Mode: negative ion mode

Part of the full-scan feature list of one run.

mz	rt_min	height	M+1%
141.868	11.64	1.8e1	-
216.853	11.64	9.1e0	-
100.934	11.65	2.4e1	-
164.836	11.66	2.2e1	-
101.934	11.67	1.4e1	-
134.869	11.67	1.2e1	-
174.831	11.68	3.5e1	-
151.876	11.68	7.1e0	-
120.905	11.69	7.1e0	-
118.924	11.70	6.3e0	-
485.285	11.70	2.2e1	-
162.979	11.70	9.1e0	-
117.928	11.71	1.9e1	-
138.874	11.71	1.8e1	-
145.934	11.71	6.1e0	-
102.948	11.72	1.6e1	-
164.840	11.72	1.5e1	-
174.828	11.74	3.5e1	-
177.843	11.74	6.1e0	-
178.977	11.74	6.1e0	-
137.007	11.75	3.7e1	-
486.280	11.75	8.5e0	-
102.945	11.76	1.4e1	-
146.938	11.76	7.1e0	-
136.878	11.77	3.7e1	-
155.867	11.77	6.6e0	-
134.891	11.78	2.9e1	-
206.976	11.78	8.1e0	-
174.832	11.79	3.6e1	-
138.869	11.79	2.2e1	-
207.826	11.81	1.1e1	-
103.916	11.81	8.1e0	-
100.932	11.82	2.9e1	-
208.824	11.82	1.1e1	-
485.278	11.83	2.1e1	-
114.935	11.83	1.2e1	-
125.872	11.86	3.8e1	-
127.869	11.86	3.1e1	-
174.828	11.86	4.1e1	-
325.191	11.86	8.1e0	-
118.993	11.87	1.2e1	-
146.934	11.87	1.1e1	-
138.870	11.88	2.2e1	-
178.981	11.88	1.0e1	-
195.808	11.89	5.6e1	-
485.287	11.89	2.4e1	-
168.837	11.90	6.0e1	-
127.871	11.91	2.1e1	-
137.008	11.92	3.3e1	-
405.266	11.92	2.7e1	-
180.860	11.92	1.3e1	-
206.971	11.92	8.1e0	-
114.938	11.93	1.3e1	-
316.729	11.94	9.4e0	-
134.989	11.97	1.0e1	-
114.934	11.97	9.1e0	-
160.843	11.98	5.4e1	-
199.807	12.00	4.2e1	-
138.868	12.00	2.4e1	-
207.835	12.00	7.1e0	-
102.952	12.01	1.3e1	-
118.992	12.01	8.1e0	-
182.861	12.02	9.1e0	-
201.806	12.03	1.0e1	-
134.988	12.03	7.1e0	-
324.762	12.03	6.6e0	-
164.835	12.04	1.8e1	-
176.829	12.04	1.6e1	-
112.989	12.06	9.6e0	-
103.917	12.06	7.1e0	-
127.867	12.07	1.5e1	-
143.864	12.07	9.1e0	-
125.870	12.08	2.8e1	-
100.931	12.08	2.5e1	-
159.867	12.08	1.3e1	-
160.844	12.10	4.8e1	-
125.878	12.10	2.2e1	-
138.870	12.12	2.5e1	-
117.929	12.13	1.7e1	-
136.876	12.13	3.3e1	-
311.161	12.14	1.1e1	-
140.872	12.15	1.0e1	-
146.941	12.17	7.1e0	-
102.944	12.18	1.1e1	-
325.188	12.18	9.1e0	-
174.831	12.19	4.1e1	-
157.861	12.21	1.0e1	-
162.837	12.22	4.4e1	-
405.266	12.22	2.2e1	-
486.282	12.22	1.3e1	-
143.863	12.22	9.8e0	-
406.263	12.22	8.1e0	-
199.803	12.23	4.0e1	-
141.864	12.23	1.0e1	-
126.882	12.23	8.1e0	-
174.828	12.24	3.8e1	-
164.837	12.24	1.9e1	-
151.876	12.24	7.2e0	-
125.873	12.24	2.7e1	-
117.927	12.24	2.1e1	-
178.860	12.24	1.3e1	-
112.989	12.24	6.1e0	-
160.842	12.26	5.1e1	-
405.272	12.26	2.1e1	-
102.949	12.26	1.4e1	-
141.871	12.26	9.1e0	-
171.842	12.26	6.1e0	-
265.152	12.29	1.0e1	-
162.982	12.29	9.1e0	-
309.183	12.29	7.1e0	-
207.829	12.31	8.1e0	-
127.871	12.32	2.0e1	-
146.936	12.32	9.1e0	-
122.895	12.32	8.9e0	-
157.865	12.32	6.1e0	-
140.869	12.33	1.2e1	-
197.809	12.34	6.7e1	-
485.284	12.34	4.3e1	-
176.828	12.34	1.5e1	-
249.149	12.34	1.0e1	-
178.976	12.34	6.1e0	-
206.974	12.35	9.1e0	-
128.926	12.35	8.4e0	-
199.806	12.36	3.7e1	-
405.266	12.36	2.1e1	-
141.867	12.36	1.1e1	-
118.932	12.36	9.1e0	-
102.909	12.36	8.9e0	-
136.876	12.37	3.8e1	-
134.887	12.37	3.5e1	-
138.870	12.37	2.1e1	-
201.800	12.37	1.2e1	-
102.945	12.38	1.4e1	-
163.865	12.39	8.1e0	-
164.841	12.41	1.5e1	-
901.674	12.41	1.1e1	-
127.872	12.42	2.0e1	-
161.868	12.42	1.4e1	-
160.842	12.43	4.6e1	-
174.830	12.43	4.5e1	-
138.873	12.43	2.7e1	-
309.172	12.43	1.0e1	-
135.902	12.43	1.0e1	-
206.832	12.43	9.1e0	-
178.861	12.43	7.1e0	-
216.817	12.43	6.1e0	-
100.931	12.44	2.6e1	-
316.728	12.44	1.1e1	-
485.277	12.45	5.3e1	25
125.874	12.45	2.7e1	-
311.167	12.45	2.2e1	-
381.233	12.45	1.0e1	-
265.147	12.45	9.1e0	-
117.930	12.46	2.2e1	-
178.980	12.46	7.1e0	-
136.870	12.47	2.6e1	-
195.809	12.48	4.7e1	-
176.831	12.49	1.6e1	-
102.948	12.49	1.6e1	-
485.286	12.50	5.9e1	-
162.838	12.50	5.2e1	-
314.732	12.50	1.4e1	-
161.867	12.52	1.5e1	-
405.264	12.52	2.5e1	-
486.284	12.53	2.1e1	-
195.812	12.54	5.3e1	-
316.730	12.54	1.4e1	-
118.904	12.54	8.1e0	-
311.170	12.57	3.2e1	-
902.672	12.57	7.1e0	-
153.871	12.57	6.5e0	-
143.858	12.57	6.5e0	-
118.927	12.58	7.4e0	-
112.991	12.58	7.1e0	-
157.863	12.58	6.8e0	-
117.927	12.59	2.5e1	-
138.868	12.59	2.4e1	-
183.013	12.59	8.0e0	-
162.841	12.60	5.0e1	-
160.844	12.62	5.1e1	-
174.831	12.62	5.0e1	-
127.868	12.63	2.1e1	-
136.879	12.65	3.7e1	-
180.864	12.65	1.9e1	-
168.835	12.66	6.8e1	-
153.868	12.66	7.7e0	-
173.830	12.66	7.1e0	-
113.935	12.66	6.1e0	-
136.874	12.67	2.9e1	-
138.872	12.67	2.4e1	-
901.718	12.67	6.1e0	-
134.880	12.69	5.1e1	-
125.876	12.69	2.3e1	-
176.827	12.69	1.7e1	-
140.873	12.70	1.0e1	-
405.269	12.71	2.2e1	-
102.952	12.71	1.2e1	-
406.265	12.71	6.1e0	-
168.838	12.72	6.9e1	-
159.862	12.72	8.1e0	-
